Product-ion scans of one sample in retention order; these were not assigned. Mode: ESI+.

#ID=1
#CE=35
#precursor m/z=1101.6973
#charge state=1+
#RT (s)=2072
665.310 / 100;
1043.468 / 32;
1083.512 / 25;
666.360 / 22;
647.248 / 20;
892.451 / 13;
485.256 / 13;
607.386 / 11;
1084.577 / 11;
486.185 / 10;
891.623 / 8;
1044.527 / 7;
648.343 / 6;
339.251 / 6;
504.165 / 4;
834.316 / 4;
859.416 / 4;
536.294 / 4;
632.293 / 3;
745.280 / 3;
746.430 / 3;
1042.792 / 3;
988.600 / 3;
391.204 / 2;
598.383 / 2;
970.433 / 2

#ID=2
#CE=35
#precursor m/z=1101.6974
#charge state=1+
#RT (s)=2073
665.243 / 100;
1043.368 / 34;
666.353 / 26;
1083.591 / 20;
647.251 / 20;
485.237 / 13;
1084.601 / 13;
892.297 / 13;
486.252 / 13;
607.301 / 11;
1044.429 / 10;
648.246 / 8;
834.208 / 5;
339.132 / 5;
745.409 / 4;
536.302 / 4;
504.241 / 4;
632.373 / 3;
637.466 / 3;
746.468 / 3;
874.679 / 3;
893.036 / 3;
818.499 / 3;
970.423 / 3;
810.959 / 3;
891.415 / 3;
859.095 / 3;
391.237 / 3

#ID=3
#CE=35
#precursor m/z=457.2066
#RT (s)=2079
209.130 / 100;
191.133 / 43;
421.013 / 10;
438.911 / 9;
151.064 / 7;
173.179 / 7;
394.996 / 6;
163.202 / 4;
149.151 / 3

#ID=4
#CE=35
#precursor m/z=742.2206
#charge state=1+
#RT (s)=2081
383.050 / 100;
530.735 / 78;
331.091 / 72;
558.333 / 48;
692.347 / 41;
530.121 / 27;
544.482 / 15;
516.792 / 13;
391.017 / 12;
557.311 / 10;
691.352 / 6;
538.301 / 4;
576.656 / 4;
710.003 / 4;
405.064 / 3;
299.132 / 3;
556.359 / 3;
271.297 / 3;
275.053 / 2

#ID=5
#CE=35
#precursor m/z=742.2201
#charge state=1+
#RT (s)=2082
383.076 / 100;
530.661 / 97;
331.278 / 52;
557.988 / 29;
691.813 / 19;
558.770 / 19;
692.553 / 18;
391.164 / 12;
516.763 / 10;
544.919 / 8;
529.801 / 7;
544.139 / 7;
556.818 / 6;
405.099 / 6;
709.945 / 5;
576.579 / 3;
538.382 / 2;
351.074 / 2;
542.771 / 2;
724.381 / 2

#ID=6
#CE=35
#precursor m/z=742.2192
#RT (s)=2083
383.088 / 100;
530.703 / 87;
331.103 / 57;
558.301 / 51;
692.652 / 24;
530.054 / 21;
516.728 / 16;
692.026 / 13;
390.994 / 10;
544.577 / 9;
691.410 / 9;
709.996 / 6;
576.734 / 5;
556.163 / 5;
405.041 / 5;
556.965 / 4;
538.737 / 3;
543.749 / 3;
553.525 / 2;
554.576 / 2

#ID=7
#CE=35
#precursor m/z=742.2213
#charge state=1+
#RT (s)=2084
383.152 / 100;
530.719 / 93;
331.036 / 45;
558.567 / 37;
692.430 / 33;
530.029 / 22;
516.839 / 16;
557.899 / 15;
544.792 / 13;
390.936 / 9;
557.146 / 8;
691.382 / 7;
538.542 / 6;
709.445 / 6;
404.992 / 6;
576.414 / 4;
710.109 / 2;
275.112 / 2;
660.568 / 2;
543.930 / 2;
516.180 / 2;
575.764 / 2

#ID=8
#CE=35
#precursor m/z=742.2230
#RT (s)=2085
530.713 / 100;
383.071 / 99;
331.125 / 51;
558.566 / 48;
692.672 / 36;
516.805 / 24;
529.975 / 16;
544.529 / 15;
557.637 / 14;
391.105 / 14;
691.882 / 12;
576.553 / 7;
405.072 / 4;
556.298 / 4;
709.970 / 4;
543.686 / 3;
538.754 / 3;
351.211 / 3;
709.283 / 3;
275.153 / 3;
667.593 / 2

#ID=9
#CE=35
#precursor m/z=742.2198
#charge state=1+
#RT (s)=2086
530.607 / 100;
383.102 / 89;
331.023 / 56;
692.632 / 45;
557.946 / 33;
516.707 / 30;
558.701 / 26;
691.775 / 14;
544.208 / 12;
391.058 / 11;
544.853 / 8;
576.718 / 6;
556.264 / 6;
709.891 / 5;
405.153 / 5;
538.682 / 4;
576.027 / 4;
275.073 / 3;
271.142 / 3;
542.721 / 3;
556.956 / 3;
674.532 / 2

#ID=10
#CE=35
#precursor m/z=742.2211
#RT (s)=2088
383.113 / 100;
530.714 / 97;
331.116 / 77;
558.562 / 70;
692.534 / 67;
516.930 / 41;
544.471 / 29;
557.507 / 17;
390.912 / 16;
691.716 / 16;
529.905 / 15;
576.189 / 8;
538.647 / 7;
330.374 / 7;
576.790 / 6;
556.452 / 5;
405.009 / 5;
516.190 / 5;
543.546 / 5;
660.321 / 5;
709.682 / 4;
271.250 / 3;
690.561 / 3;
542.920 / 3;
299.210 / 3;
275.233 / 2

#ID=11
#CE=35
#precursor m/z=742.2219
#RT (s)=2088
383.174 / 100;
530.836 / 90;
331.209 / 86;
558.616 / 69;
692.587 / 65;
516.749 / 49;
544.687 / 25;
691.891 / 24;
530.023 / 17;
391.018 / 16;
557.720 / 13;
576.756 / 10;
544.024 / 10;
538.313 / 7;
330.157 / 7;
405.085 / 7;
556.890 / 6;
709.932 / 5;
576.058 / 5;
271.149 / 5;
690.814 / 4;
373.050 / 3;
543.195 / 3;
275.114 / 3;
555.715 / 3;
724.195 / 3;
709.314 / 2;
674.204 / 2

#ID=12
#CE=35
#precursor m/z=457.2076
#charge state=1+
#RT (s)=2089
438.931 / 100;
191.144 / 45;
420.908 / 25;
209.051 / 25;
438.306 / 8;
133.176 / 4;
403.084 / 3;
173.189 / 2

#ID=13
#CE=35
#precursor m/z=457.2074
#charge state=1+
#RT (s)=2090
438.964 / 100;
191.221 / 45;
209.082 / 34;
421.122 / 20;
438.345 / 13;
420.440 / 5;
403.051 / 4;
395.124 / 3

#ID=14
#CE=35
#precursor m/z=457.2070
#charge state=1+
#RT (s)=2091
438.981 / 100;
191.223 / 48;
209.029 / 43;
421.114 / 22;
438.302 / 11;
420.429 / 5;
394.946 / 3;
402.963 / 2

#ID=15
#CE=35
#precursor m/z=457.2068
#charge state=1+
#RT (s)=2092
438.959 / 100;
191.205 / 48;
209.106 / 45;
421.038 / 20;
395.168 / 3;
420.412 / 3;
402.961 / 2

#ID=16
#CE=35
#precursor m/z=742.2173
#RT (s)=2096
331.064 / 100;
692.453 / 34;
558.618 / 27;
544.563 / 23;
383.177 / 17;
516.913 / 15;
530.927 / 5;
691.621 / 5;
576.547 / 5;
299.151 / 4;
391.033 / 4;
332.182 / 3;
271.154 / 3;
543.184 / 3;
557.870 / 3;
530.273 / 3;
709.901 / 3;
516.290 / 3

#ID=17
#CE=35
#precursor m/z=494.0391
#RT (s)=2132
451.095 / 100;
407.143 / 71;
475.042 / 29;
476.086 / 22;
292.172 / 18;
450.409 / 16;
409.308 / 16;
477.134 / 14;
474.236 / 14;
449.194 / 12;
483.334 / 10;
330.299 / 10;
257.117 / 10;
258.275 / 9;
457.275 / 9;
245.138 / 9;
462.549 / 9;
347.061 / 7;
456.507 / 7;
432.131 / 7;
337.125 / 7;
378.377 / 6;
294.293 / 6;
429.394 / 6;
335.234 / 6;
448.110 / 6;
460.152 / 6;
447.111 / 6

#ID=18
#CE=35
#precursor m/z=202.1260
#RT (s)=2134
121.130 / 100;
134.122 / 17;
160.055 / 3;
129.089 / 3;
184.133 / 2;
183.211 / 2;
181.004 / 2

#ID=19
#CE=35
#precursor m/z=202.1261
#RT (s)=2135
134.149 / 100;
136.084 / 63;
184.026 / 22;
174.180 / 19;
157.141 / 7;
128.828 / 6;
159.002 / 4

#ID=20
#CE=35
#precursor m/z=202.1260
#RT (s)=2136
134.159 / 100;
122.133 / 45;
174.125 / 40;
91.123 / 30;
183.028 / 12;
175.088 / 12;
141.927 / 5;
184.193 / 4;
182.219 / 4;
135.122 / 4;
159.174 / 4

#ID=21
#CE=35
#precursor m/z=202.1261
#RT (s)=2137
138.184 / 100;
81.097 / 4;
137.138 / 3;
136.133 / 2

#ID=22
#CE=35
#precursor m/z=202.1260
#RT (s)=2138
138.172 / 100;
121.143 / 18;
134.142 / 2

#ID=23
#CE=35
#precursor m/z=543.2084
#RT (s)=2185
524.901 / 100;
191.201 / 26;
420.932 / 19;
507.001 / 17;
481.181 / 10;
335.120 / 7;
443.321 / 6;
403.234 / 6;
429.194 / 5;
295.041 / 4;
491.769 / 4;
506.196 / 4;
526.334 / 4;
379.237 / 3;
209.125 / 3;
316.831 / 3;
510.483 / 2;
480.548 / 2;
444.356 / 2

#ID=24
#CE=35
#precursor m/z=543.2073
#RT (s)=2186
524.910 / 100;
191.186 / 30;
420.926 / 25;
507.076 / 20;
524.237 / 17;
480.994 / 11;
335.024 / 8;
443.114 / 7;
403.167 / 6;
510.314 / 6;
209.021 / 6;
491.808 / 5;
526.446 / 5;
379.192 / 5;
294.930 / 4;
522.969 / 4;
429.259 / 3;
444.216 / 3;
471.149 / 2;
461.731 / 2

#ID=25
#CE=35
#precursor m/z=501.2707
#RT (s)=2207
321.209 / 100;
339.039 / 77;
483.110 / 31

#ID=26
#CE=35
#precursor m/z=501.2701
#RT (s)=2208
321.141 / 100;
339.083 / 82;
483.130 / 36

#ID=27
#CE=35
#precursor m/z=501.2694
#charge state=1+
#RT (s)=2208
321.224 / 100;
339.086 / 74;
483.187 / 31;
482.407 / 3;
484.128 / 2

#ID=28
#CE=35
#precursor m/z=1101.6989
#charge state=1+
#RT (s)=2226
665.277 / 100;
1043.431 / 36;
666.269 / 26;
1083.587 / 24;
647.252 / 23;
485.332 / 16;
1084.527 / 14;
892.335 / 11;
607.338 / 10;
1044.371 / 10;
486.172 / 9;
648.350 / 7;
891.380 / 6;
859.330 / 5;
632.266 / 4;
834.340 / 4;
745.452 / 4;
536.194 / 4;
504.308 / 4;
339.288 / 4;
810.945 / 3;
357.338 / 3;
874.213 / 3;
989.420 / 3;
893.302 / 3;
875.362 / 3;
598.496 / 3;
391.137 / 2

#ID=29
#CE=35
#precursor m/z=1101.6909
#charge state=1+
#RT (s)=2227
665.253 / 100;
1043.379 / 30;
1083.550 / 22;
666.325 / 21;
647.321 / 20;
892.360 / 13;
485.370 / 13;
1084.708 / 11;
486.308 / 10;
648.291 / 8;
607.400 / 7;
1044.503 / 7;
504.342 / 6;
339.281 / 5;
859.304 / 5;
536.154 / 5;
891.681 / 5;
834.435 / 4;
391.271 / 4;
810.653 / 4;
632.339 / 4;
971.341 / 3;
874.853 / 3;
937.396 / 3;
970.384 / 3;
514.453 / 3;
989.466 / 2;
637.458 / 2

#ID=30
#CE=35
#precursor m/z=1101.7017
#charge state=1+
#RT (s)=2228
665.260 / 100;
1043.405 / 27;
647.289 / 21;
1083.618 / 21;
666.353 / 20;
892.346 / 13;
485.222 / 12;
486.258 / 9;
1084.604 / 9;
811.019 / 9;
607.313 / 8;
648.398 / 7;
834.357 / 5;
1044.504 / 5;
339.245 / 5;
504.351 / 5;
859.406 / 4;
891.428 / 4;
632.297 / 4;
391.227 / 3;
1083.004 / 3;
536.200 / 3;
970.447 / 3;
989.507 / 2;
745.191 / 2;
893.315 / 2;
971.353 / 2;
357.120 / 2

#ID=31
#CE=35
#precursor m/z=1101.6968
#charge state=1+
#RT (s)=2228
665.230 / 100;
1043.433 / 31;
1083.542 / 26;
647.264 / 23;
666.229 / 23;
485.242 / 13;
892.427 / 13;
1084.691 / 11;
486.198 / 10;
810.786 / 10;
607.243 / 10;
1044.442 / 9;
648.152 / 8;
339.169 / 7;
632.275 / 6;
891.491 / 6;
811.661 / 6;
504.274 / 5;
514.201 / 5;
834.204 / 4;
970.291 / 3;
608.437 / 3;
598.341 / 3;
391.252 / 3;
1081.401 / 3;
893.452 / 3;
746.370 / 2;
971.348 / 2

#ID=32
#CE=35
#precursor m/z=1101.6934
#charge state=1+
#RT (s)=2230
665.279 / 100;
1043.363 / 32;
1083.604 / 26;
647.265 / 23;
666.235 / 22;
892.352 / 14;
485.293 / 12;
1084.557 / 11;
486.264 / 9;
607.239 / 9;
811.609 / 9;
648.381 / 7;
891.610 / 7;
1044.544 / 6;
339.244 / 5;
810.829 / 5;
834.292 / 4;
504.227 / 4;
536.420 / 3;
632.359 / 3;
745.290 / 3;
1073.559 / 3;
357.162 / 3;
859.520 / 3;
598.394 / 3;
391.048 / 3;
988.319 / 2;
514.406 / 2

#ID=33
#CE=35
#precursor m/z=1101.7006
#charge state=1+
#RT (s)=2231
665.281 / 100;
1043.360 / 32;
647.235 / 26;
1083.569 / 25;
666.265 / 24;
892.349 / 18;
485.279 / 14;
1084.700 / 11;
486.261 / 10;
810.696 / 9;
811.607 / 9;
607.240 / 8;
632.422 / 7;
648.380 / 6;
1044.358 / 6;
891.424 / 6;
745.269 / 5;
834.343 / 5;
339.345 / 5;
504.350 / 4;
391.162 / 4;
988.319 / 4;
536.245 / 3;
514.414 / 3;
970.429 / 2;
859.320 / 2;
746.421 / 2;
875.304 / 2

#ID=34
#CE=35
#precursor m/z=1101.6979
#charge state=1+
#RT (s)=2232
665.257 / 100;
1043.447 / 34;
1083.686 / 24;
647.236 / 23;
666.333 / 22;
811.042 / 17;
892.384 / 13;
486.221 / 12;
607.301 / 11;
485.247 / 11;
1084.609 / 9;
1044.533 / 8;
834.497 / 5;
1083.029 / 5;
648.313 / 5;
891.520 / 5;
339.175 / 5;
745.383 / 5;
504.255 / 4;
859.397 / 4;
632.239 / 4;
598.184 / 4;
971.557 / 3;
536.194 / 3;
608.430 / 3;
893.494 / 3;
514.284 / 3;
988.532 / 2

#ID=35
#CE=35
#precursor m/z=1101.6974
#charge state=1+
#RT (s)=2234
665.252 / 100;
1043.461 / 44;
666.305 / 27;
1083.621 / 25;
647.263 / 24;
892.314 / 16;
485.250 / 15;
486.230 / 15;
1084.675 / 14;
607.372 / 10;
648.332 / 8;
1044.612 / 8;
339.243 / 6;
938.336 / 5;
891.341 / 5;
834.492 / 4;
504.243 / 4;
598.341 / 4;
988.455 / 4;
970.344 / 3;
811.012 / 3;
536.223 / 3;
608.353 / 3;
745.355 / 3;
1081.989 / 3;
859.523 / 3;
632.444 / 2;
971.370 / 2

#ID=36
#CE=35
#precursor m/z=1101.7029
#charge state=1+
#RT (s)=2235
665.226 / 100;
1043.387 / 37;
666.370 / 33;
1083.492 / 31;
647.292 / 22;
892.405 / 18;
485.296 / 15;
486.241 / 12;
1084.487 / 10;
607.366 / 9;
1044.560 / 8;
648.369 / 8;
891.484 / 7;
893.293 / 6;
745.245 / 5;
938.147 / 5;
536.247 / 5;
833.767 / 4;
988.382 / 4;
504.345 / 3;
632.352 / 3;
487.248 / 3;
939.289 / 3;
859.430 / 3;
834.473 / 3;
608.390 / 3;
1082.211 / 3;
791.423 / 3

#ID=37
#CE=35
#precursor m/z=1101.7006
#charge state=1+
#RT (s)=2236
665.256 / 100;
1043.360 / 35;
666.381 / 25;
647.242 / 22;
1083.523 / 20;
892.462 / 18;
1084.626 / 14;
485.210 / 12;
486.265 / 11;
607.232 / 11;
938.435 / 9;
1044.440 / 8;
648.373 / 7;
834.354 / 6;
810.554 / 6;
339.266 / 5;
632.385 / 5;
891.483 / 4;
745.387 / 3;
874.247 / 3;
608.129 / 3;
988.543 / 3;
811.715 / 3;
859.303 / 3;
536.095 / 3;
391.171 / 3;
650.338 / 2;
504.431 / 2

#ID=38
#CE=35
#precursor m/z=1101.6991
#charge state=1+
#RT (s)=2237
665.202 / 100;
1043.439 / 32;
666.281 / 26;
1083.609 / 23;
647.265 / 22;
1084.645 / 14;
485.411 / 14;
892.429 / 13;
607.314 / 11;
339.184 / 8;
486.303 / 7;
1044.560 / 7;
891.579 / 6;
834.408 / 6;
648.383 / 5;
893.473 / 4;
504.274 / 4;
745.307 / 4;
938.390 / 3;
810.751 / 3;
536.366 / 3;
632.218 / 3;
971.395 / 3;
970.405 / 3;
514.304 / 3;
746.153 / 3;
391.320 / 3;
859.515 / 2

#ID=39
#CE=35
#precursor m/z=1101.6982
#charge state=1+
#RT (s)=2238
665.245 / 100;
1043.444 / 33;
1083.662 / 25;
647.247 / 25;
666.268 / 23;
892.448 / 12;
486.216 / 11;
1084.655 / 11;
485.188 / 10;
607.300 / 9;
938.371 / 8;
648.292 / 7;
1044.477 / 7;
745.434 / 5;
891.591 / 5;
536.250 / 5;
339.240 / 5;
632.258 / 4;
391.459 / 4;
504.235 / 3;
893.413 / 3;
834.399 / 3;
357.315 / 2;
514.140 / 2;
810.598 / 2;
859.782 / 2

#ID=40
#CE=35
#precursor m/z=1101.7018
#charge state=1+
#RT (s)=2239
665.217 / 100;
1043.429 / 33;
1083.594 / 22;
647.233 / 20;
666.211 / 17;
485.326 / 15;
892.290 / 13;
607.235 / 10;
1084.682 / 8;
1044.559 / 8;
486.222 / 8;
648.343 / 7;
891.478 / 6;
859.383 / 5;
339.272 / 5;
598.362 / 4;
938.374 / 4;
514.282 / 4;
391.299 / 4;
632.338 / 4;
834.417 / 4;
504.219 / 4;
970.448 / 4;
893.438 / 3;
745.328 / 3;
746.274 / 3;
988.432 / 2;
372.294 / 2

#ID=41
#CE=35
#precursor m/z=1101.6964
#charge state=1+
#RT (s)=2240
665.289 / 100;
1043.416 / 32;
666.288 / 24;
1083.660 / 22;
647.244 / 20;
892.381 / 13;
1084.654 / 11;
485.293 / 10;
648.339 / 9;
607.404 / 9;
938.400 / 8;
1044.417 / 7;
486.280 / 7;
339.260 / 6;
834.321 / 5;
891.405 / 5;
504.348 / 4;
745.209 / 4;
1082.878 / 4;
536.240 / 4;
939.405 / 4;
970.345 / 4;
514.276 / 3;
391.252 / 3;
632.335 / 3;
859.369 / 3;
1081.403 / 2;
1073.491 / 2

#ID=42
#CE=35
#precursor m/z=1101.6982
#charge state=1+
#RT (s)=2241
665.274 / 100;
1043.412 / 35;
666.345 / 27;
1083.614 / 22;
647.264 / 20;
892.292 / 15;
485.326 / 14;
607.228 / 13;
1084.666 / 9;
486.378 / 9;
891.427 / 7;
938.344 / 7;
339.253 / 7;
648.167 / 5;
504.130 / 5;
1044.454 / 5;
632.359 / 4;
859.173 / 4;
834.242 / 3;
745.403 / 3;
391.267 / 3;
514.266 / 3;
357.264 / 3;
971.365 / 2;
633.324 / 2;
970.511 / 2;
1081.322 / 2;
536.304 / 2

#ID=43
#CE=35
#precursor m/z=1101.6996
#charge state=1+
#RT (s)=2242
665.244 / 100;
1043.435 / 28;
647.281 / 25;
1083.615 / 25;
666.341 / 24;
1084.678 / 13;
485.240 / 11;
607.312 / 10;
892.383 / 10;
486.224 / 9;
1044.422 / 8;
938.181 / 8;
648.311 / 6;
891.503 / 6;
504.261 / 5;
339.083 / 5;
632.303 / 4;
971.376 / 4;
745.384 / 4;
859.426 / 3;
939.366 / 3;
893.286 / 3;
598.309 / 3;
834.541 / 3;
989.594 / 3;
514.246 / 3;
1073.599 / 3;
810.602 / 3

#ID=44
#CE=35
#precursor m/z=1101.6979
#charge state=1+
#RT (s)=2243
665.275 / 100;
1043.364 / 33;
647.224 / 26;
666.369 / 21;
1083.653 / 20;
485.239 / 15;
607.224 / 12;
892.415 / 11;
1084.535 / 10;
486.198 / 8;
891.670 / 7;
1044.432 / 6;
632.358 / 6;
859.353 / 5;
648.172 / 5;
1083.044 / 5;
834.366 / 4;
938.307 / 4;
504.182 / 4;
391.263 / 4;
988.417 / 4;
514.205 / 3;
745.319 / 3;
339.353 / 3;
598.323 / 3;
372.323 / 3;
536.302 / 3;
970.434 / 3

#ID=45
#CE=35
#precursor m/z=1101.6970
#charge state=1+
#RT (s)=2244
665.252 / 100;
1043.381 / 33;
666.379 / 27;
1083.543 / 26;
647.238 / 18;
485.264 / 12;
892.369 / 12;
486.169 / 11;
1084.599 / 9;
891.418 / 7;
607.295 / 7;
648.276 / 5;
632.380 / 5;
1044.561 / 5;
938.147 / 5;
504.339 / 3;
859.409 / 3;
970.422 / 3;
834.423 / 3;
339.189 / 3;
893.443 / 3;
873.794 / 3;
536.396 / 2;
372.426 / 2;
988.468 / 2;
1037.449 / 2

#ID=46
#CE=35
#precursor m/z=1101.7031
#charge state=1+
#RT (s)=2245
665.284 / 100;
1043.351 / 32;
666.362 / 23;
1083.570 / 21;
647.249 / 21;
485.258 / 14;
892.386 / 14;
486.308 / 10;
1084.535 / 9;
607.230 / 9;
1044.467 / 7;
339.262 / 7;
648.316 / 6;
632.244 / 5;
834.373 / 5;
970.518 / 4;
745.266 / 4;
504.308 / 4;
536.308 / 4;
810.769 / 4;
891.533 / 4;
391.282 / 4;
874.489 / 3;
988.407 / 2;
938.331 / 2;
372.190 / 2;
598.278 / 2;
859.479 / 2

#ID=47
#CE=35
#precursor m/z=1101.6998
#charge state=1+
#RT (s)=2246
665.202 / 100;
1043.421 / 40;
1083.540 / 27;
647.305 / 26;
666.287 / 23;
607.270 / 17;
892.285 / 15;
485.285 / 13;
486.294 / 12;
1084.626 / 8;
859.281 / 6;
648.388 / 6;
1044.461 / 6;
339.216 / 5;
834.441 / 5;
632.390 / 4;
504.237 / 4;
891.278 / 4;
745.278 / 3;
970.401 / 3;
873.804 / 3;
514.224 / 3;
391.146 / 2;
535.553 / 2;
971.585 / 2;
372.223 / 2

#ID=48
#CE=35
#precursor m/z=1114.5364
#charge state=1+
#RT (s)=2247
952.288 / 100;
805.355 / 62;
953.307 / 36;
806.336 / 28;
967.286 / 14;
916.253 / 10;
787.351 / 10;
934.314 / 9;
968.377 / 7;
935.458 / 6;
917.358 / 5;
1039.536 / 5;
877.418 / 5;
788.424 / 4;
823.208 / 4;
1096.373 / 4;
1078.178 / 3;
878.475 / 3;
853.294 / 2;
985.296 / 2;
1097.327 / 2

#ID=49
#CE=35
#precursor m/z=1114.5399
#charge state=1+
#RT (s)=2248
952.350 / 100;
805.384 / 60;
953.450 / 35;
806.482 / 24;
967.422 / 16;
787.331 / 10;
934.340 / 10;
916.375 / 9;
823.396 / 5;
917.397 / 5;
788.400 / 5;
968.525 / 5;
935.448 / 5;
1039.468 / 4;
877.455 / 4;
985.283 / 4;
1078.293 / 3;
1096.307 / 3;
878.526 / 3;
1097.298 / 2;
769.397 / 2

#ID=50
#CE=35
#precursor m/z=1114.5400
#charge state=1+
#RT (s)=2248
952.344 / 100;
805.339 / 56;
953.331 / 41;
806.458 / 25;
967.292 / 12;
934.362 / 10;
787.417 / 10;
916.374 / 8;
877.457 / 7;
935.557 / 6;
968.444 / 5;
823.315 / 4;
788.428 / 4;
1078.347 / 4;
917.528 / 3;
1096.423 / 3;
1039.395 / 3;
769.383 / 3;
627.319 / 3;
985.301 / 2;
878.517 / 2

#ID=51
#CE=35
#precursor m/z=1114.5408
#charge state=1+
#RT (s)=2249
952.360 / 100;
805.418 / 62;
953.467 / 39;
806.367 / 23;
967.355 / 12;
934.334 / 12;
787.244 / 10;
916.464 / 10;
1096.359 / 6;
1078.350 / 6;
788.350 / 6;
823.412 / 5;
878.464 / 5;
935.346 / 5;
968.472 / 5;
877.469 / 5;
1039.459 / 4;
769.526 / 4;
917.550 / 4;
985.344 / 3;
949.371 / 3;
627.424 / 3;
1040.371 / 2

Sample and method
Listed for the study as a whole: Arabidopsis thaliana, blank sample
Mass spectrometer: LTQ-FT (Thermo Fisher Scientific)
This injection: organism: Arabidopsis thaliana; tissue: leaf; ecotype: Col-0; genotype: wild-type
Study: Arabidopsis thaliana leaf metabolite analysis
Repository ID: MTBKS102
